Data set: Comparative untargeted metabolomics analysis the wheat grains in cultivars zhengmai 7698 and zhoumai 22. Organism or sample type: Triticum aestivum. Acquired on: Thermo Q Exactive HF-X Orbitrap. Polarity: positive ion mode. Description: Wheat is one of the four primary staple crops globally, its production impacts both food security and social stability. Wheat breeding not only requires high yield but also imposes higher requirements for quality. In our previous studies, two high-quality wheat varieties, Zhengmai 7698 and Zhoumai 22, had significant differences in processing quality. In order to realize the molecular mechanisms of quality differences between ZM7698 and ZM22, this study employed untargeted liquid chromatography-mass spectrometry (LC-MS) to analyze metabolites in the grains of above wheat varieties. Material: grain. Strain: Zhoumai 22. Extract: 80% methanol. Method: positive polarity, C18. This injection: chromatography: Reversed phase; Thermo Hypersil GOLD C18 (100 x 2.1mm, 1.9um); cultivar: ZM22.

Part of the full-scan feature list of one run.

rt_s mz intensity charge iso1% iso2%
522 785.323 1.1e7 1 39 -
522 723.353 1.1e7 1 44 -
522 301.214 8.4e6 1 26 -
522 351.183 6.3e6 2 44 -
522 661.378 4.9e6 1 43 -
522 221.633 3.8e6 - - -
522 769.358 2.8e7 1 35 13
522 763.341 2.2e7 1 43 11
522 373.235 7.1e6 1 24 -
522 750.960 6.7e6 2 57 -
522 807.305 5.5e6 1 40 -
522 499.325 4.4e6 - - -
522 472.784 4.1e6 - - -
523 477.439 2.2e7 1 30 -
523 344.211 1.6e7 1 22 -
523 312.184 1.4e7 1 21 -
523 455.457 6.4e6 - - -
523 229.230 4.3e6 - - -
523 417.272 2.5e7 1 25 -
523 516.306 5.5e6 - - -
523 439.254 4.9e6 - - -
523 395.290 4.8e6 - - -
523 133.002 4.8e6 - - -
523 315.190 3.8e6 - - -
523 437.302 3.8e6 - - -
524 293.208 1.8e7 1 17 -
524 481.329 1.2e7 1 35 -
524 443.205 9.0e6 1 19 -
524 286.310 1.4e7 1 16 -
526 163.013 8.8e6 - - -
526 455.216 6.0e6 - - -
526 765.387 4.1e6 1 45 -
526 528.306 3.8e6 - - -
526 522.257 2.4e7 1 26 -
526 544.264 6.8e6 1 32 -
526 258.623 5.7e6 - - -
526 516.239 3.8e6 - - -
527 325.235 1.6e7 1 20 -
527 295.224 5.4e6 - - -
527 513.302 3.9e6 - - -
